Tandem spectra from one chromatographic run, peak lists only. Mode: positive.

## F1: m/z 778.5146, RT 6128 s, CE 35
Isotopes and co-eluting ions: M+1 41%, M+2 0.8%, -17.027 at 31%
mzs: [762.0050,761.1860,743.8516,719.6806,697.6825,677.4306,669.6918,617.0582,491.4892,381.2881]
intensities: [0.31,1.00,0.15,0.19,0.17,0.22,0.35,0.23,0.19,0.15]

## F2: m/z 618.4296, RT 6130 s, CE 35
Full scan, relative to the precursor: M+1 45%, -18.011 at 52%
mzs: [601.5398,600.4218,583.2534,539.4429,527.2936,526.4931,392.3220,365.2698,353.3790,352.3453]
intensities: [1.00,0.31,0.17,0.24,0.40,0.50,0.17,0.17,0.72,0.88]

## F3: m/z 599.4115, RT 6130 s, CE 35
mzs: [581.6793,581.0703,563.4657,541.4569,507.4334,431.3220,419.4007,391.4138,377.3728,221.1312]
intensities: [1.00,0.53,0.28,0.14,0.41,0.35,0.26,0.18,0.17,0.30]

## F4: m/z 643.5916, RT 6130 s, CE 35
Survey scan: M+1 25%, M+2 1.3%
mzs: [634.8709,626.4147,625.5632,607.3177,583.4907,569.5173,551.6360,397.4052,371.1303,223.0816]
intensities: [0.09,0.26,1.00,0.23,0.17,0.12,0.09,0.12,0.20,0.12]

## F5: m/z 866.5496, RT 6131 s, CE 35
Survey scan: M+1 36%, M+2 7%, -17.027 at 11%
mzs: [849.3327,848.6838,806.6450,801.9241,784.8000,735.6622,694.3674,685.3057,611.7487,472.8405]
intensities: [1.00,0.49,0.20,0.15,0.16,0.18,0.26,0.30,0.16,0.20]

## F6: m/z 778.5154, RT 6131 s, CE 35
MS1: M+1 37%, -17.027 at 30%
mzs: [761.4659,734.6954,705.6302,698.6918,630.4533,599.6657,575.1011,534.1207,498.7776,460.5609]
intensities: [1.00,0.35,0.52,0.24,0.27,0.24,0.24,0.24,0.27,0.30]

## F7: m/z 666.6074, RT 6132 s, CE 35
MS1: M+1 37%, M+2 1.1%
mzs: [649.5521,648.4827,638.6111,631.3974,630.5715,608.6030,607.5449,606.4749,599.4794,318.0026]
intensities: [0.22,1.00,0.22,0.13,0.13,0.36,0.14,0.19,0.44,0.10]

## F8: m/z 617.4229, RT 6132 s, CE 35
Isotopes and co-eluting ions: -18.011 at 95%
mzs: [599.4788,598.8312,581.4673,559.4578,525.5394,377.4191,364.3477,225.1868,221.2127,197.1441]
intensities: [0.57,0.15,0.14,0.04,1.00,0.04,0.06,0.05,0.16,0.06]

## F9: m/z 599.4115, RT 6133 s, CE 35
mzs: [581.5749,580.9476,563.5723,507.4714,431.3979,419.2651,391.3881,299.2871,247.1553,221.1462]
intensities: [1.00,0.24,0.21,0.27,0.17,0.16,0.16,0.11,0.10,0.37]

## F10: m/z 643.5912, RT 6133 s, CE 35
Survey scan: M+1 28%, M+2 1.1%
mzs: [626.3742,625.5840,615.8882,611.4560,607.7579,569.4368,434.0552,415.1876,402.1253,365.2556]
intensities: [0.37,1.00,0.18,0.26,0.17,0.16,0.12,0.18,0.33,0.12]

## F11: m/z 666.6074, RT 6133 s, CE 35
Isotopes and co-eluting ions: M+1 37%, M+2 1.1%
mzs: [651.0289,649.3845,625.5377,617.7055,607.3204,595.4925,427.1706,415.4508,407.0463,389.1935]
intensities: [0.05,1.00,0.11,0.12,0.12,0.05,0.07,0.06,0.07,0.09]

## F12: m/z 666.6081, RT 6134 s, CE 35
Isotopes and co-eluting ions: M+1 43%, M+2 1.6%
mzs: [649.4850,648.5558,632.4246,617.2328,609.8095,606.4664,603.6129,602.6185,533.5323,353.3095]
intensities: [0.24,1.00,0.15,0.27,0.22,0.27,0.17,0.16,0.17,0.16]

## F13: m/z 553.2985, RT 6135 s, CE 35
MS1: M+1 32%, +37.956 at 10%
mzs: [393.3309,377.3356,319.2125,277.2067,243.1231,235.1910,161.0782,159.0449]
intensities: [0.04,0.04,0.36,1.00,0.05,0.04,0.07,0.08]

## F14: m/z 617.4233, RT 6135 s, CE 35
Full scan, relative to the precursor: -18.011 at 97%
mzs: [599.4534,598.5121,581.5660,525.4743,511.5643,391.3815,225.0924,221.2096,209.1810,207.2170]
intensities: [0.66,0.10,0.15,1.00,0.03,0.06,0.04,0.20,0.04,0.04]

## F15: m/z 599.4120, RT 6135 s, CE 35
mzs: [581.5327,580.8813,563.4787,543.3639,507.4448,431.2773,413.3989,391.2943,259.0977,221.1665]
intensities: [1.00,0.32,0.16,0.19,0.32,0.14,0.11,0.19,0.11,0.41]

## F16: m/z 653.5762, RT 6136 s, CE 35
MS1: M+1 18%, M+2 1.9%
mzs: [635.6027,634.8540,521.3604,401.2791,383.3556,371.1921,355.3811,341.1026,215.1557,200.9603]
intensities: [0.46,0.55,0.18,0.37,1.00,0.14,0.15,0.20,0.19,0.28]

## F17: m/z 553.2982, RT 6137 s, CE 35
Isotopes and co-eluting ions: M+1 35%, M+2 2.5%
mzs: [377.3233,319.1176,277.1987,243.1832,235.1940,161.1088,159.0369]
intensities: [0.05,0.34,1.00,0.04,0.03,0.08,0.08]

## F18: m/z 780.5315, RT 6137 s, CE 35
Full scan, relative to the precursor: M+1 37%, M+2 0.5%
mzs: [762.5352,761.8862,753.6900,734.7735,681.3997,672.7963,618.5208,586.4776,585.4749,413.4652]
intensities: [0.16,0.20,0.17,0.10,0.12,0.09,1.00,0.11,0.17,0.11]

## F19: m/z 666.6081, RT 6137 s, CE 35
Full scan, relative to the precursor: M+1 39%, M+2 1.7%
mzs: [649.6774,648.7704,647.7840,610.5687,606.4399,599.5605,427.1188,418.5082,312.3190,247.0959]
intensities: [0.41,1.00,0.55,0.30,0.39,0.29,0.21,0.31,0.21,0.22]

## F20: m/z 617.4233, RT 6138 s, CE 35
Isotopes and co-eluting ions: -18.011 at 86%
mzs: [599.4418,598.4113,581.5949,525.3880,507.4992,377.3477,225.1905,223.2357,221.1566,207.2001]
intensities: [0.58,0.08,0.13,1.00,0.04,0.04,0.05,0.03,0.15,0.04]

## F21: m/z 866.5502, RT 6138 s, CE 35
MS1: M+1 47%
mzs: [850.1777,849.0941,831.3859,807.6816,686.2515,685.2581,667.2993,522.1813,521.1342,503.4111]
intensities: [0.16,1.00,0.11,0.04,0.05,0.30,0.04,0.04,0.11,0.09]

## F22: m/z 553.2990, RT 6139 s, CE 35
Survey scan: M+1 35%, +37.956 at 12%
mzs: [377.3212,319.1249,277.2053,243.1565,235.2149,161.0408,158.9920]
intensities: [0.07,0.37,1.00,0.05,0.03,0.09,0.10]

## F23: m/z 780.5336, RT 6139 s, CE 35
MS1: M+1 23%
mzs: [762.4888,761.5315,756.3215,748.6724,713.4988,618.4459,600.5013,458.3909,403.2838,301.2863]
intensities: [0.39,0.16,0.12,0.08,0.19,1.00,0.14,0.09,0.08,0.09]

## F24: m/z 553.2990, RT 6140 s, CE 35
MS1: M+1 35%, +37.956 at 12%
mzs: [377.3810,320.2536,319.1304,278.2892,277.2345,243.1823,161.0979,159.0783]
intensities: [0.06,0.06,0.42,0.15,1.00,0.05,0.09,0.10]

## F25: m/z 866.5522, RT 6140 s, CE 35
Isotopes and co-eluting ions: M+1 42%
mzs: [850.2761,849.1454,831.2986,686.2430,685.1406,667.3207,521.6851,520.9547,503.4358,486.3073]
intensities: [0.27,1.00,0.07,0.19,0.75,0.12,0.09,0.08,0.07,0.07]

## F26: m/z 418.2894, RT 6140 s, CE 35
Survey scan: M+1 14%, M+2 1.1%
mzs: [400.3117,375.4438,362.1126,357.2449,277.3265,235.0251,220.1325,209.1137,208.1169,195.1146]
intensities: [1.00,0.92,0.40,0.54,0.58,0.41,0.48,0.44,0.35,0.67]

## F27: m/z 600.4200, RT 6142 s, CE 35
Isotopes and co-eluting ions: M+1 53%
mzs: [582.4729,581.4756,564.4908,520.3595,508.4498,507.4969,419.2648,391.4529,221.1332,207.1543]
intensities: [1.00,0.69,0.17,0.19,0.25,0.42,0.13,0.18,0.32,0.13]

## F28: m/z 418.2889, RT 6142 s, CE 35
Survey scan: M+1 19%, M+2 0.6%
mzs: [400.3515,399.3156,375.3573,362.2520,357.4074,265.2487,237.0798,235.1595,223.1503,209.1747]
intensities: [0.82,0.55,1.00,0.78,0.29,0.32,0.39,0.37,0.36,0.34]

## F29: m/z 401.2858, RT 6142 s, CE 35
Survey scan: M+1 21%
mzs: [345.2720,343.3297,317.2392,289.0726,277.2827,265.2765,187.0320,151.0150,145.1068,132.9646]
intensities: [0.14,0.27,1.00,0.09,0.12,0.11,0.35,0.24,0.15,0.19]

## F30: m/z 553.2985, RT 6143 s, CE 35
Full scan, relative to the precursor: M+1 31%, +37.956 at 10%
mzs: [536.4479,377.2908,320.1941,319.1121,278.2629,277.2260,243.1985,235.2568,161.1338,159.0571]
intensities: [0.03,0.06,0.10,0.39,0.21,1.00,0.06,0.03,0.09,0.11]

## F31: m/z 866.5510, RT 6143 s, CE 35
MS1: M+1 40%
mzs: [850.3079,849.2343,813.3032,686.0742,685.1597,667.0126,662.7583,522.2872,521.2789,503.4133]
intensities: [0.34,1.00,0.10,0.12,0.52,0.10,0.09,0.11,0.26,0.17]

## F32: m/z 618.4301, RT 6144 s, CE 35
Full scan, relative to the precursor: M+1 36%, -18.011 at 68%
mzs: [600.5372,599.5040,582.7296,581.5560,538.4249,526.4885,525.4418,431.3792,352.3582,221.2087]
intensities: [0.55,0.82,0.12,0.18,0.16,0.32,1.00,0.08,0.34,0.17]

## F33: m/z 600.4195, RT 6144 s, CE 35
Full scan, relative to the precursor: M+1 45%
mzs: [582.5286,581.5178,564.5217,520.4254,508.4620,507.4204,391.4195,352.3732,299.2723,221.1353]
intensities: [0.78,1.00,0.20,0.15,0.30,0.53,0.28,0.20,0.17,0.46]

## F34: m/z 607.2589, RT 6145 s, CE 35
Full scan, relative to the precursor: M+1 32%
mzs: [589.3076,580.4989,579.4026,575.4185,561.3672,548.3530,547.3561,529.3644,519.4176,487.4442]
intensities: [0.07,0.06,0.97,0.04,0.04,0.06,1.00,0.03,0.16,0.03]

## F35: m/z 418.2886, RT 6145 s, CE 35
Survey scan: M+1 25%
mzs: [403.3574,400.3851,399.3765,385.3037,357.3746,265.1830,263.2399,223.2670,209.1843,171.1681]
intensities: [0.35,1.00,0.47,0.37,0.69,0.35,0.35,0.41,0.42,0.39]

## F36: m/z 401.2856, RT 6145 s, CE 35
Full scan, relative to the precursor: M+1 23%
mzs: [383.3592,382.6756,343.3412,317.2742,277.2108,265.1613,209.2112,187.1938,151.0129,145.0815]
intensities: [0.67,0.18,0.22,1.00,0.19,0.17,0.21,0.34,0.41,0.24]

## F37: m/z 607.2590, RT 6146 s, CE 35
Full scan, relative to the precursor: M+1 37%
mzs: [589.3118,580.4006,579.3666,575.4445,561.4206,548.3997,547.3630,519.4187,487.3813]
intensities: [0.06,0.05,0.95,0.03,0.03,0.06,1.00,0.16,0.04]

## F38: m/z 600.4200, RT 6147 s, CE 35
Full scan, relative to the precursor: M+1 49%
mzs: [582.4844,581.4562,563.3857,520.3748,508.4379,507.4025,391.4719,352.2130,299.2539,221.1649]
intensities: [0.62,1.00,0.14,0.19,0.15,0.80,0.13,0.14,0.14,0.37]

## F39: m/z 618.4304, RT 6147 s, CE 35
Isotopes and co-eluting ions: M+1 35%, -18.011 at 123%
mzs: [600.4576,599.4859,581.5650,538.4122,526.5701,525.5042,391.3434,352.3337,225.1979,221.1775]
intensities: [0.94,0.99,0.20,0.30,0.60,1.00,0.11,0.56,0.11,0.27]

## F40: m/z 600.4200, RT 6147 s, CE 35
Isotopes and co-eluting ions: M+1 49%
mzs: [583.5104,582.5137,565.5129,509.5804,508.4214,491.3694,353.3542,352.4024,299.3037,221.0901]
intensities: [1.00,0.54,0.14,0.23,0.15,0.09,0.13,0.12,0.12,0.25]

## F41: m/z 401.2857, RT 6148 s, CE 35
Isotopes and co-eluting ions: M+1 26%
mzs: [383.3784,317.2953,278.2749,275.2826,187.1341,171.1397,157.0602,151.0282,145.0694,132.9940]
intensities: [1.00,1.00,0.26,0.26,0.65,0.29,0.24,0.41,0.40,0.31]

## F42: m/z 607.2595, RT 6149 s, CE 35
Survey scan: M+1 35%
mzs: [589.3956,580.4177,579.3807,575.4328,561.4108,548.4252,547.3463,519.3996,487.3841]
intensities: [0.05,0.07,0.92,0.03,0.03,0.06,1.00,0.16,0.04]

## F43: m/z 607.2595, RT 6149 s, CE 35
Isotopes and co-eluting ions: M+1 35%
mzs: [589.3460,580.3954,579.3907,575.4085,548.4149,547.3906,529.3886,520.4680,519.4266,487.4119]
intensities: [0.06,0.40,0.96,0.04,0.40,1.00,0.03,0.06,0.16,0.04]

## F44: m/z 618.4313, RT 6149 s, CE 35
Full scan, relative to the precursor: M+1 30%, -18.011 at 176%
mzs: [600.5615,599.4510,582.5172,581.5764,538.4661,526.4948,525.4183,472.3070,352.2659,221.1310]
intensities: [0.70,1.00,0.14,0.17,0.16,0.47,0.86,0.12,0.46,0.30]

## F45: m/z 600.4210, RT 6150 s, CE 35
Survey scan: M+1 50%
mzs: [583.5258,582.5621,509.4681,508.4654,507.6895,491.5901,393.3707,255.2137,235.2196,221.1212]
intensities: [1.00,0.54,0.48,0.26,0.12,0.13,0.19,0.13,0.15,0.20]

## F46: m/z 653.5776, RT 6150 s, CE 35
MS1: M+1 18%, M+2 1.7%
mzs: [635.7293,634.9575,521.0080,401.1427,383.3572,355.4300,341.3609,271.0776,215.0747,201.0023]
intensities: [0.49,0.59,0.14,0.38,1.00,0.18,0.12,0.20,0.19,0.18]

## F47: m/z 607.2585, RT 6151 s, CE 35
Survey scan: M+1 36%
mzs: [589.3797,580.3658,579.4344,575.3752,561.4193,548.3760,547.4054,520.4518,519.4075,487.4410]
intensities: [0.06,0.42,0.97,0.04,0.03,0.43,1.00,0.07,0.17,0.04]

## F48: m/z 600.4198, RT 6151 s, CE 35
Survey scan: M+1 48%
mzs: [583.5780,582.4257,527.5488,509.4424,491.4407,352.1798,295.1986,223.2151,221.1015,203.2086]
intensities: [1.00,0.80,0.16,0.32,0.18,0.16,0.16,0.17,0.28,0.16]

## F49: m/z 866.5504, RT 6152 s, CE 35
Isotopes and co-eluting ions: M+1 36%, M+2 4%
mzs: [848.9874,831.2353,813.2682,685.2209,667.1887,663.6055,631.5455,521.2922,503.4213,485.5829]
intensities: [1.00,0.22,0.10,1.00,0.23,0.07,0.05,0.36,0.29,0.22]

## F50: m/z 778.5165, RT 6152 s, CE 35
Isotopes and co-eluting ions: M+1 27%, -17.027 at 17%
mzs: [761.7159,760.7794,759.6827,747.4139,718.7675,705.7444,665.5008,629.5089,570.2540,239.0854]
intensities: [0.21,1.00,0.71,0.21,0.26,0.21,0.19,0.19,0.29,0.26]

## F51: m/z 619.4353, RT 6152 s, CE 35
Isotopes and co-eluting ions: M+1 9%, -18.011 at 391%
mzs: [601.6923,600.6622,583.3932,573.5694,569.6109,539.5162,538.6843,527.4067,526.5712,352.3962]
intensities: [0.88,1.00,0.27,0.14,0.18,0.34,0.28,0.16,0.58,0.44]

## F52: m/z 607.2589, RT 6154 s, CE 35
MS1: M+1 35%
mzs: [589.3764,580.3901,579.3923,575.3690,548.3719,547.3662,529.3420,520.4389,519.4062,487.3918]
intensities: [0.06,0.39,0.98,0.03,0.41,1.00,0.04,0.07,0.17,0.04]

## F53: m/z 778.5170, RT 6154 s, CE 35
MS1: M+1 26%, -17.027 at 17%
mzs: [760.5164,759.4664,746.2977,691.7277,663.5312,656.2672,592.3026,536.7181,504.8558,467.5251]
intensities: [0.56,1.00,0.28,0.21,0.18,0.20,0.30,0.28,0.25,0.55]

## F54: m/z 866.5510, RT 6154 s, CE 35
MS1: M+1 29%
mzs: [849.3366,848.4955,831.3962,819.8801,781.8831,685.2470,667.2596,521.2342,503.2959,485.4763]
intensities: [1.00,0.20,0.22,0.10,0.07,0.97,0.29,0.49,0.47,0.10]

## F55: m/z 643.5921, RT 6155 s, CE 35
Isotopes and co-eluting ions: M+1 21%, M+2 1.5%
mzs: [626.2591,625.4827,599.4415,532.7571,525.4947,491.3500,468.1784,435.7491,392.4215,327.4080]
intensities: [0.10,1.00,0.07,0.05,0.06,0.08,0.06,0.07,0.06,0.08]

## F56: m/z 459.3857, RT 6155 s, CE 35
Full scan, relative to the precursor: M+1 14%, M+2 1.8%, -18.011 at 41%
mzs: [441.4175,431.1353,423.3675,405.4848,233.0626,215.1886,207.1443,205.1811,203.1765,187.0860]
intensities: [0.82,0.05,1.00,0.17,0.06,0.05,0.09,0.09,0.06,0.12]

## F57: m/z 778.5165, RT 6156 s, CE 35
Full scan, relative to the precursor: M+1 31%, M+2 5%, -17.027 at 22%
mzs: [760.9765,759.5332,757.4336,747.1133,742.6744,728.9415,719.4896,602.9539,521.3365,465.2133]
intensities: [0.66,1.00,0.41,0.34,0.35,0.73,0.46,0.36,0.33,0.51]

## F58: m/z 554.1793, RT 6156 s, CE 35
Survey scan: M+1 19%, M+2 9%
mzs: [537.0669,536.2089,535.3812,519.4866,509.4935,479.4572,420.2490,371.1570,319.0085,277.2523]
intensities: [0.16,0.33,0.67,0.17,0.17,0.18,0.16,0.41,0.28,1.00]

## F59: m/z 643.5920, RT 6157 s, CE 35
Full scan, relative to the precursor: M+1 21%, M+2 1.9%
mzs: [627.9865,626.3660,625.5170,607.6559,599.3286,433.9908,425.4701,417.4252,372.1166,265.2668]
intensities: [0.15,0.32,1.00,0.12,0.17,0.13,0.14,0.14,0.15,0.09]

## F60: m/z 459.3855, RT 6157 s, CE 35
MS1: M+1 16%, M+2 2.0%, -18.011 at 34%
mzs: [441.3201,440.5361,431.2930,423.4550,405.3855,399.3360,384.4385,337.7636,313.1470,211.1411]
intensities: [0.58,0.05,0.23,1.00,0.09,0.05,0.06,0.07,0.06,0.10]

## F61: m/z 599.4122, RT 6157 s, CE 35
mzs: [581.6241,581.0143,563.4798,535.4620,507.5115,391.3897,389.1492,377.2875,223.1020,221.1789]
intensities: [1.00,0.24,0.18,0.08,0.52,0.11,0.12,0.09,0.07,0.23]

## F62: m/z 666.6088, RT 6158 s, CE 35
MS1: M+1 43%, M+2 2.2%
mzs: [648.7986,647.6970,646.3580,624.9799,617.4136,599.6434,412.6630,411.4620,334.3505]
intensities: [0.72,1.00,0.03,0.04,0.03,0.03,0.08,0.06,0.09]

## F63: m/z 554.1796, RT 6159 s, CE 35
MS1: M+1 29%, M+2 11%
mzs: [536.2728,535.3216,523.3558,522.3823,508.3604,493.4833,371.1644,319.3596,298.0377,277.2729]
intensities: [0.54,1.00,0.33,0.23,0.41,0.17,0.43,0.37,0.25,0.73]

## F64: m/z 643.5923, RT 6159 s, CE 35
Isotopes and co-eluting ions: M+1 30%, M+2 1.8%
mzs: [625.5524,623.0664,609.3517,607.3835,598.2658,597.4158,569.3291,457.3865,372.0671,356.2216]
intensities: [1.00,0.07,0.11,0.08,0.07,0.08,0.09,0.09,0.10,0.20]

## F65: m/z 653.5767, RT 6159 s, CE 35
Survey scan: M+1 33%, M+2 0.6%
mzs: [635.5843,608.4799,521.1476,401.3394,389.2796,383.3638,369.3553,355.4001,215.0565,200.9960]
intensities: [0.34,0.25,0.17,0.17,0.16,1.00,0.19,0.19,0.18,0.19]

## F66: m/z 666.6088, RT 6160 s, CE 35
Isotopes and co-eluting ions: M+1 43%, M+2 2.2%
mzs: [650.4874,649.6118,648.7358,635.6210,617.6603,607.9459,541.5494,469.4987,356.3821,311.3825]
intensities: [0.08,1.00,0.65,0.15,0.08,0.08,0.06,0.06,0.06,0.09]

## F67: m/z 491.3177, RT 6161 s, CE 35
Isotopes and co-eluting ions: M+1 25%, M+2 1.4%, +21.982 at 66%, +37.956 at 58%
mzs: [473.4733,445.4366,433.4901,406.1571,391.2087,389.1801,341.3504,294.9499,269.3024,239.1167]
intensities: [1.00,0.19,0.11,0.19,0.25,0.12,0.16,0.10,0.39,0.16]

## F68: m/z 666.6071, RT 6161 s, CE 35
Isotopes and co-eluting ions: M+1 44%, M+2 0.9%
mzs: [649.5341,648.6451,647.7392,617.7226,613.7006,599.6200,513.8670,413.3418,412.4023,411.6953]
intensities: [0.05,0.54,1.00,0.10,0.07,0.10,0.05,0.19,0.13,0.12]

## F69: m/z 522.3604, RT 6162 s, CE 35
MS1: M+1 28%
mzs: [504.2440,491.3193,487.4661,486.7110,473.4210,455.5089,417.0806,397.1898,379.1223,375.1996]
intensities: [0.43,1.00,0.53,0.15,0.64,0.17,0.11,0.27,0.27,0.13]

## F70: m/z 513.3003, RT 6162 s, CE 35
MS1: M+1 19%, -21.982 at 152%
mzs: [379.2341]
intensities: [1.00]

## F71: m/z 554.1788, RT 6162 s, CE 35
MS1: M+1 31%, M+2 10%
mzs: [537.2228,536.4094,535.4728,525.9354,505.4091,420.3451,371.0429,319.3185,277.1922,225.1761]
intensities: [0.50,0.68,0.99,0.16,0.29,0.27,1.00,0.29,0.47,0.21]

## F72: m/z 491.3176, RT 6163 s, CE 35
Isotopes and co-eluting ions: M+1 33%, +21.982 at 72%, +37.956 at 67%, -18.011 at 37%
mzs: [473.5733,472.9466,455.5345,435.3708,417.1470,409.4200,391.4376,373.1813,269.2303,241.1880]
intensities: [0.74,1.00,0.38,0.21,0.23,0.22,0.43,0.19,0.39,0.22]

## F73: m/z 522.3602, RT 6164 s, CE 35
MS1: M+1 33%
mzs: [505.3986,504.3091,491.0005,487.4634,473.2727,396.7635,379.1379,377.2831,337.2272,333.2160]
intensities: [0.09,0.27,1.00,0.33,0.47,0.15,0.34,0.06,0.05,0.05]

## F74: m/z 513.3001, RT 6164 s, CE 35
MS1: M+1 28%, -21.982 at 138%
mzs: [379.2360]
intensities: [1.00]

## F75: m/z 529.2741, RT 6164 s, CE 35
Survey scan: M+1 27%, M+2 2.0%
mzs: [511.3506,395.2249]
intensities: [0.04,1.00]

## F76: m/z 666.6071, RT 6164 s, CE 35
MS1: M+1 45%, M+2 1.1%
mzs: [649.4325,648.5472,647.6274,635.5693,619.9341,607.7914,413.3506,412.3472,411.3224,335.3399]
intensities: [0.09,1.00,0.82,0.12,0.11,0.11,0.70,0.39,0.10,0.13]

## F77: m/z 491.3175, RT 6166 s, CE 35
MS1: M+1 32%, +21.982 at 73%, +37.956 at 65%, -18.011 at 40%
mzs: [473.3026,455.1677,435.2203,433.3419,409.6640,391.4052,357.2611,335.3885,283.3557,269.1382]
intensities: [1.00,0.12,0.13,0.08,0.11,0.32,0.14,0.07,0.07,0.23]

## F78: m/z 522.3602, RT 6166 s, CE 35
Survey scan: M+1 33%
mzs: [505.4600,504.5827,491.0195,487.4247,473.3438,455.2663,397.1332,396.3882,379.2289,268.2183]
intensities: [0.14,0.11,1.00,0.60,0.64,0.23,0.23,0.13,0.34,0.12]

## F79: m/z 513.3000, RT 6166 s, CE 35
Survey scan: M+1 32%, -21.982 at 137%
mzs: [379.2603]
intensities: [1.00]

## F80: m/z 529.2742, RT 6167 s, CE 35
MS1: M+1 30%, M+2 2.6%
mzs: [395.1684]
intensities: [1.00]

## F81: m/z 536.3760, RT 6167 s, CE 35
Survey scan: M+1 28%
mzs: [518.6298,505.3539,501.5663,491.0982,487.3580,473.3676,464.5140,397.1162,379.1238,215.0701]
intensities: [0.10,0.10,0.37,0.89,0.18,1.00,0.13,0.18,0.75,0.09]

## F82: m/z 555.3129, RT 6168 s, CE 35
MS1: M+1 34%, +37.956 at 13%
mzs: [537.4453,395.2449,393.3866,377.3370,323.2420,321.2495,247.2006,245.1799,239.2125,161.1218]
intensities: [0.08,0.04,0.06,0.14,0.07,1.00,0.06,0.14,0.04,0.36]

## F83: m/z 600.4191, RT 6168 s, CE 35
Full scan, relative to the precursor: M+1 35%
mzs: [585.5341,582.4373,581.4129,567.6330,564.5908,563.4957,507.5096,247.2447,221.1322,208.8228]
intensities: [0.14,0.88,1.00,0.18,0.22,0.14,0.42,0.18,0.36,0.18]

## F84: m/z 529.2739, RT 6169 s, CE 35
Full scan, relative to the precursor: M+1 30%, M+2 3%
mzs: [395.1458]
intensities: [1.00]

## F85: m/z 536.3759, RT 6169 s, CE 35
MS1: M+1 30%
mzs: [518.6698,504.3517,501.5324,491.2206,487.4981,473.2657,455.2283,417.4525,379.2554,251.2500]
intensities: [0.28,0.18,0.41,0.62,0.26,1.00,0.18,0.32,1.00,0.19]

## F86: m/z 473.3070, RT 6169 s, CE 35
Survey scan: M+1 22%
mzs: [455.3716,417.2766,391.3846,389.2979,375.3308,373.2819,309.2525,269.1444,267.2287,149.0302]
intensities: [1.00,0.31,0.12,0.16,0.91,0.20,0.29,0.16,0.37,0.46]

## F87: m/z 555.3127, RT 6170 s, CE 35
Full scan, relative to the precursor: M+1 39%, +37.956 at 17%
mzs: [537.4640,395.3572,393.2878,377.3413,323.2344,321.2562,247.1447,245.1056,239.2687,161.1020]
intensities: [0.08,0.04,0.07,0.14,0.06,1.00,0.05,0.14,0.04,0.41]

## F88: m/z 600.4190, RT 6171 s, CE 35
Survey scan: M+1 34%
mzs: [582.5266,581.5151,567.8224,563.4586,508.4473,507.5108,391.3505,299.3169,233.1735,221.2005]
intensities: [0.91,1.00,0.18,0.21,0.35,0.47,0.21,0.18,0.17,0.37]

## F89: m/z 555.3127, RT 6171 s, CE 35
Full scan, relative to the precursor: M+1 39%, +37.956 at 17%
mzs: [537.3343,395.3111,393.2734,377.3015,323.2830,322.2709,321.2418,247.2148,245.1034,161.0237]
intensities: [0.07,0.04,0.06,0.13,0.07,0.10,1.00,0.05,0.14,0.38]

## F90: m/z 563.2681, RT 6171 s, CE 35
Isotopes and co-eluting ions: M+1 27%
mzs: [548.3736,546.4031,545.3795,505.3650,504.3994,503.4180,491.3845,490.4213,489.4406,485.3768]
intensities: [0.06,0.17,0.47,0.36,1.00,0.24,0.12,0.20,0.05,0.05]

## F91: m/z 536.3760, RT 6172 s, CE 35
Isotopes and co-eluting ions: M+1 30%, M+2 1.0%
mzs: [518.5610,506.0868,501.7868,493.5573,487.5121,441.7216,391.4461,312.3787,285.3148,266.2928]
intensities: [0.71,0.54,0.56,0.88,1.00,0.47,0.47,0.82,0.52,0.39]

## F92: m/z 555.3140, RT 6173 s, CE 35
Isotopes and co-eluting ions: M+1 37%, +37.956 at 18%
mzs: [537.2502,421.1793,395.3126,393.3138,377.3359,323.1625,321.2446,247.1536,245.1242,161.0141]
intensities: [0.11,0.04,0.04,0.06,0.14,0.06,1.00,0.05,0.14,0.36]

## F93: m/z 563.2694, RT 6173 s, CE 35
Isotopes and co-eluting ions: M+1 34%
mzs: [548.4093,546.4023,545.3784,505.3845,504.4069,503.4061,491.4040,490.4152,489.3677,485.4463]
intensities: [0.06,0.16,0.47,0.35,1.00,0.25,0.12,0.22,0.04,0.06]

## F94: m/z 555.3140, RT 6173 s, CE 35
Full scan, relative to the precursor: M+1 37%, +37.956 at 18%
mzs: [537.3129,395.3176,393.3229,377.3408,323.2949,322.2606,321.2393,245.1145,162.0938,160.9947]
intensities: [0.08,0.05,0.06,0.15,0.05,0.18,1.00,0.16,0.05,0.42]

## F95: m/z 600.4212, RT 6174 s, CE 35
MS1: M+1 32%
mzs: [582.4775,581.5317,564.4488,508.5936,507.6756,507.0023,255.2533,223.1826,221.1481,209.0849]
intensities: [1.00,0.68,0.24,0.31,0.25,0.19,0.19,0.16,0.29,0.15]

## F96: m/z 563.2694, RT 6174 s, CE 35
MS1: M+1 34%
mzs: [546.4192,545.4225,506.3864,505.4035,504.4695,503.5601,492.4683,491.4522,490.4754,485.4055]
intensities: [0.36,0.68,0.13,0.72,1.00,0.32,0.07,0.18,0.23,0.08]

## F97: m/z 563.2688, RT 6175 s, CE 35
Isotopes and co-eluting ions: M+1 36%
mzs: [548.2943,546.4079,545.3876,505.4005,504.4521,503.6088,491.4273,490.3994,489.3930,485.4095]
intensities: [0.06,0.17,0.48,0.32,1.00,0.32,0.13,0.22,0.04,0.06]

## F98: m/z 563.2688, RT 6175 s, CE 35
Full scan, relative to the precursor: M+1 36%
mzs: [548.4451,547.5029,546.4211,545.4261,506.4081,505.3864,504.4391,491.4323,490.4138,485.3993]
intensities: [0.06,0.06,0.35,0.64,0.13,0.69,1.00,0.20,0.24,0.07]

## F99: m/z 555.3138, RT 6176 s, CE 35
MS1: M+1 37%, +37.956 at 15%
mzs: [538.3763,537.3780,393.3685,377.2122,322.2532,321.2501,247.2170,245.1907,162.0884,161.0198]
intensities: [0.07,0.10,0.05,0.15,0.26,1.00,0.05,0.16,0.07,0.41]

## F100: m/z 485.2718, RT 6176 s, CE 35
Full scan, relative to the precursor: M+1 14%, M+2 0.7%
mzs: [467.3319,351.3410,325.3089,321.2385,303.2977,265.2771,217.0412,177.0167,161.0417]
intensities: [0.06,0.04,0.03,1.00,0.04,0.03,0.07,0.08,0.56]

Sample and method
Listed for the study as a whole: Petroselinum crispum, blank sample
MS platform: LTQ-FT (Thermo Fisher Scientific)
Run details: cultivar: Paramount; organism: Petroselinum crispum; tissue: shoot; treatment: cultivation shelf grown
Data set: LC-MS analysis of parsley
Accession: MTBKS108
